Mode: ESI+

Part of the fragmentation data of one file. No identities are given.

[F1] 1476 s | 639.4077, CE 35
vs (> 70 %): m/z 513.2885
s (30–70 %): m/z 375.2118,513.2392,287.1546,375.1811,553.2672,553.3224,567.3390,271.1589,391.2074
m (10–30 %): m/z 419.2405,287.1342,243.1262,567.2824,391.1751,554.3280,419.2043,199.0983,271.1403,331.1828,347.1786,315.1871

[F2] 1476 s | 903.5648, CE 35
vs (> 70 %): m/z 903.5646
w (≤ 10 %): m/z 817.4550,639.3556,551.3033,831.4712,655.3501,777.4228,463.2515,683.3809,611.3238

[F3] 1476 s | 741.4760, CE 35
vs (> 70 %): m/z 741.4763
w (≤ 10 %): m/z 641.3505,463.2514,601.3191,375.1989,479.2464,287.1466,683.4347,507.2779,621.3981,435.2198,271.1517,331.1726,391.1936

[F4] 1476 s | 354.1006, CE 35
vs (> 70 %): m/z 285.0097,274.1438
m (10–30 %): m/z 331.9160,275.1473,268.9784
w (≤ 10 %): m/z 330.3261,314.0319,227.1280,339.0384,266.9991

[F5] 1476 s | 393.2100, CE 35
vs (> 70 %): m/z 393.2094
s (30–70 %): m/z 184.0733
m (10–30 %): m/z 302.1296,372.2159,264.2686,377.3262
w (≤ 10 %): m/z 384.2350,384.3253,352.1935,294.3153,337.0231,281.1722,377.2891,353.1779,268.1546,349.1825,303.1273,384.8263,265.2720,354.3727,370.7945,333.2422

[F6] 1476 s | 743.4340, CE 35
vs (> 70 %): m/z 657.3554,657.2851
s (30–70 %): m/z 617.4543,617.3907

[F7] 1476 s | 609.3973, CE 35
vs (> 70 %): m/z 609.3975
m (10–30 %): m/z 509.2719,469.2407
w (≤ 10 %): m/z 355.0699,331.1727,243.1203,375.1989,347.1674,271.1516,287.1466,199.0941,523.2883,315.1777,565.3334,303.1413,551.3551,510.2799,259.1152,521.3074,227.1254,257.1358,215.0889

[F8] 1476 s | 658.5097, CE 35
vs (> 70 %): m/z 459.2973
m (10–30 %): m/z 460.3012
w (≤ 10 %): m/z 641.5136,460.2592,459.3296,415.2689,371.2401

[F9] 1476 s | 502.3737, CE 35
vs (> 70 %): m/z 485.2844
m (10–30 %): m/z 485.2896,486.2457

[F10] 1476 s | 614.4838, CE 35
vs (> 70 %): m/z 415.2536
m (10–30 %): m/z 416.2568
w (≤ 10 %): m/z 227.2005,597.4196,371.2275,597.4604,327.2012

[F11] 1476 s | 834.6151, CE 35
vs (> 70 %): m/z 635.3846
m (10–30 %): m/z 636.3878
w (≤ 10 %): m/z 591.3583,547.3320,355.0698,353.2169,309.1907,357.0672,397.2430

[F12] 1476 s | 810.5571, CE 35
vs (> 70 %): m/z 793.5731,793.4780
m (10–30 %): m/z 794.5761,291.2400,794.4824
w (≤ 10 %): m/z 291.2192,335.2685,667.4220,793.6449,749.5427,667.3497,793.4152,335.2427,749.4568,247.2116,353.2280,705.5140,630.6476,309.1997

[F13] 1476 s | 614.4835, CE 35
vs (> 70 %): m/z 597.4844,416.2720
s (30–70 %): m/z 416.2365,597.4266
m (10–30 %): m/z 596.4249,597.3921,371.2403,227.2058,327.2113,596.3637,598.4877,309.1999,371.2100,221.1434,327.1865
w (≤ 10 %): m/z 265.1716,227.1914,397.2574,309.1771,584.3876,177.1152,283.1829

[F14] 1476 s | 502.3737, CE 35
vs (> 70 %): m/z 485.2649
w (≤ 10 %): m/z 486.2235,486.3246

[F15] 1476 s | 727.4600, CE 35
vs (> 70 %): m/z 727.4346

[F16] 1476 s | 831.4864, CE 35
vs (> 70 %): m/z 745.4150,745.3299,355.0810
s (30–70 %): m/z 311.3028,355.0533

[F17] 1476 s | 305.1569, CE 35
vs (> 70 %): m/z 261.2211
s (30–70 %): m/z 283.0301,305.1568,147.0803,182.1176
m (10–30 %): m/z 261.1311,165.0908,164.9203,168.1017,135.0802,225.0498,281.9026,180.1016,149.0959
w (≤ 10 %): m/z 163.1114,287.1269,262.2244,236.9066,183.1207,237.9731,259.9552,217.1059

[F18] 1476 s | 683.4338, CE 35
vs (> 70 %): m/z 597.2777

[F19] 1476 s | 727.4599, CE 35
vs (> 70 %): m/z 727.4098

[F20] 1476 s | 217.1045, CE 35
vs (> 70 %): m/z 176.9528
s (30–70 %): m/z 80.9479,176.0005,193.9054
m (10–30 %): m/z 174.1278,194.0107,199.1086,193.9986,175.1116,84.0807,135.9263,176.9717,190.0034,208.0138,174.1025
w (≤ 10 %): m/z 157.1011,172.9555,175.1441,194.9956,189.1273,198.1130,175.1310

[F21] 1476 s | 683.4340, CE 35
vs (> 70 %): m/z 683.3909

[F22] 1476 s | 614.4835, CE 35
vs (> 70 %): m/z 415.2688
m (10–30 %): m/z 597.4843,416.2720
w (≤ 10 %): m/z 416.2365,597.4266,415.2968,596.4248,371.2403

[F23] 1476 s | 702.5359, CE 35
vs (> 70 %): m/z 503.3268
m (10–30 %): m/z 504.3304
w (≤ 10 %): m/z 504.2823,685.5438,503.3637,459.2975,415.2690,459.2564

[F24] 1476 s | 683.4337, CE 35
vs (> 70 %): m/z 597.2794

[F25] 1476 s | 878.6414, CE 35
vs (> 70 %): m/z 679.4107
m (10–30 %): m/z 680.4141
w (≤ 10 %): m/z 635.3847,591.3583,353.2172,397.2433,309.1908

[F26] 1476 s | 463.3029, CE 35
vs (> 70 %): m/z 337.1727
s (30–70 %): m/z 337.1469
m (10–30 %): m/z 199.0984,377.1755,215.0939
w (≤ 10 %): m/z 199.0866,243.1264,337.1936,391.2233,338.1764,419.2408,215.0807,419.2039

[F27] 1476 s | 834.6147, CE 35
vs (> 70 %): m/z 635.3844
m (10–30 %): m/z 636.3877
w (≤ 10 %): m/z 591.3582,355.0697,547.3319,353.2168,357.0673,309.1906,356.0703,397.2430

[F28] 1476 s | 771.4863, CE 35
vs (> 70 %): m/z 771.4616

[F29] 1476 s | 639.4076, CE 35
vs (> 70 %): m/z 553.2290
s (30–70 %): m/z 513.2206,553.2330

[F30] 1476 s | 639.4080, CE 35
vs (> 70 %): m/z 554.3016
s (30–70 %): m/z 555.3046,514.2703
m (10–30 %): m/z 553.2981,376.2022,375.1989,287.1465,568.3177,513.2662
w (≤ 10 %): m/z 271.1515,288.1502,515.2733,391.1936,420.2289,243.1202,272.1548,392.1972,569.3212,419.2251,199.0937,377.2046,244.1236

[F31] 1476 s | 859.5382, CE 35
vs (> 70 %): m/z 859.4543
m (10–30 %): m/z 859.4595
w (≤ 10 %): m/z 858.6782

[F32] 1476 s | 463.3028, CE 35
vs (> 70 %): m/z 337.1468
m (10–30 %): m/z 199.0983,215.0939,199.0865,243.1263,377.2065
w (≤ 10 %): m/z 338.1763,377.1754,215.0806,391.2231,378.2130,243.1105,338.1501,419.2405,171.0659,155.0705,127.0383,391.1906

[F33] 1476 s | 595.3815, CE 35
vs (> 70 %): m/z 509.2930
s (30–70 %): m/z 469.2591,469.2167,331.1831
m (10–30 %): m/z 509.2450,243.1263,331.1579,375.2120,347.1786,271.1590,199.0983
w (≤ 10 %): m/z 375.1812,287.1546,243.1105,523.3102,315.1873,510.2991,347.1515,523.2594,259.1219,215.0938,257.1425

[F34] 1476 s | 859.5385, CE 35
vs (> 70 %): m/z 773.4316

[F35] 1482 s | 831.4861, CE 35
vs (> 70 %): m/z 831.4141
w (≤ 10 %): m/z 830.6697,830.5581

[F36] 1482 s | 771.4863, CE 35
vs (> 70 %): m/z 771.4296

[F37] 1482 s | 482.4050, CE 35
vs (> 70 %): m/z 465.3547
m (10–30 %): m/z 466.4006,284.1868,466.3580
w (≤ 10 %): m/z 284.1665,411.2437,164.9237,411.2089

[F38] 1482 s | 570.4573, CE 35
vs (> 70 %): m/z 371.2402
m (10–30 %): m/z 553.4551,553.4027
w (≤ 10 %): m/z 372.2434,372.2133,371.2640,553.3723,554.4586

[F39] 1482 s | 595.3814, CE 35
vs (> 70 %): m/z 509.2346
s (30–70 %): m/z 469.1830
w (≤ 10 %): m/z 331.1374,577.4442,510.2421,331.1944,243.1373

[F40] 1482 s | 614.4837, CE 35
vs (> 70 %): m/z 415.2533
s (30–70 %): m/z 597.4594
m (10–30 %): m/z 596.3976,416.2569
w (≤ 10 %): m/z 598.4632,227.2001,597.4153,584.3617,371.2276,327.2013

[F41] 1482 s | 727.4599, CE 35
vs (> 70 %): m/z 641.2900,641.3310

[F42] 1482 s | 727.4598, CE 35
vs (> 70 %): m/z 641.3025
m (10–30 %): m/z 642.2853

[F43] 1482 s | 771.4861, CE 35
vs (> 70 %): m/z 685.3129,685.2636

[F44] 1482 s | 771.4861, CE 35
vs (> 70 %): m/z 685.3998,685.4385

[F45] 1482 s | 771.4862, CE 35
vs (> 70 %): m/z 685.3423
s (30–70 %): m/z 685.3132

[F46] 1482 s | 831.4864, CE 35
vs (> 70 %): m/z 831.4619
w (≤ 10 %): m/z 830.4871

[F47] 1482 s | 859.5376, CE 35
vs (> 70 %): m/z 773.3952

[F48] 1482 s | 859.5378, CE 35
vs (> 70 %): m/z 773.4013
s (30–70 %): m/z 283.0820

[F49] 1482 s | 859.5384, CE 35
vs (> 70 %): m/z 283.0000

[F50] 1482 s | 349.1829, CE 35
vs (> 70 %): m/z 349.1832
s (30–70 %): m/z 340.2092
m (10–30 %): m/z 328.1899,261.2214,258.1032,224.1280,305.1571,340.7105
w (≤ 10 %): m/z 309.2973,209.1172,184.0732,333.2999,151.0962,259.1009,327.3080,261.1328,333.2639,178.2311,331.1352

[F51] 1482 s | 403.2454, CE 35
vs (> 70 %): m/z 209.1220,165.0940
s (30–70 %): m/z 121.0666,331.2193,209.1091,277.1123,133.0879
m (10–30 %): m/z 359.2182,331.1942,315.1898,177.1157,323.1545,277.0930,359.1896,283.2713,315.1662,343.2197
w (≤ 10 %): m/z 343.1938,385.3223,323.1302,283.2514,211.1374

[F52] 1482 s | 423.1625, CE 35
vs (> 70 %): m/z 365.1694,377.3392
s (30–70 %): m/z 195.1268,365.1403,377.3082,344.1344
m (10–30 %): m/z 344.1076,195.1153,407.3515,378.3425,239.1547,407.3174,378.3111
w (≤ 10 %): m/z 239.1396,342.1180,322.1568

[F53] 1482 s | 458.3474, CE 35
vs (> 70 %): m/z 441.2821
m (10–30 %): m/z 442.2238
w (≤ 10 %): m/z 315.1418

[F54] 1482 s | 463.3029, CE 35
vs (> 70 %): m/z 377.2065
s (30–70 %): m/z 199.0983,337.1467,215.0938
m (10–30 %): m/z 199.0865,243.1264,215.0806,338.1763,391.2228,378.2130,243.1105,338.1502,419.2403
w (≤ 10 %): m/z 127.0383,171.0659,391.1898,378.1802,419.2040,155.0704,171.1412,377.1566,392.2296

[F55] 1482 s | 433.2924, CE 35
vs (> 70 %): m/z 293.1359
m (10–30 %): m/z 433.2923,375.1988
w (≤ 10 %): m/z 333.1672,345.1518,171.0628,415.2536,416.2568,294.1394,155.0679,389.1785,307.1152,389.2297,199.0941,334.1744

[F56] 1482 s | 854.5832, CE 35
vs (> 70 %): m/z 837.6026
m (10–30 %): m/z 837.5011,838.6058,291.2399,838.5043
w (≤ 10 %): m/z 291.2191,335.2683,711.4510,597.5131,793.5727,711.3714,793.4793,599.5269,335.2427,441.2851,353.2280,597.4528,749.5416

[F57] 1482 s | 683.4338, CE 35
vs (> 70 %): m/z 597.2612

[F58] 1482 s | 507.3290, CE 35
vs (> 70 %): m/z 421.2351
s (30–70 %): m/z 243.1264
m (10–30 %): m/z 171.0659,287.1547,243.1105,155.0705,259.1218,381.1703,287.1341,435.2512,199.0984
w (≤ 10 %): m/z 259.1045,215.0939,227.1308,422.2409,435.2134,183.1028,382.2050,421.1987,199.0866,422.2040

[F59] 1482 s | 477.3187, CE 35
vs (> 70 %): m/z 337.1620
s (30–70 %): m/z 477.3193
m (10–30 %): m/z 377.1935,199.0941
w (≤ 10 %): m/z 215.0890,433.2560,243.1203,351.1414,419.2256,338.1654,378.2003

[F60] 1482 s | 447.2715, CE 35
vs (> 70 %): m/z 321.1406
s (30–70 %): m/z 321.1165,165.0940
m (10–30 %): m/z 209.1218,361.1744,431.1033,389.3163,401.2807,403.2471,359.2184
w (≤ 10 %): m/z 322.1440,199.0618,133.0877,209.1093,121.0664,183.0662,177.1154,431.0653,403.2131,389.2841,341.2058,322.1199

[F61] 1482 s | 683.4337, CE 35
vs (> 70 %): m/z 683.3989

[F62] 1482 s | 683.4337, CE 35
vs (> 70 %): m/z 597.3037

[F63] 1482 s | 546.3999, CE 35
vs (> 70 %): m/z 529.3956
w (≤ 10 %): m/z 403.2469,529.4354,335.2684
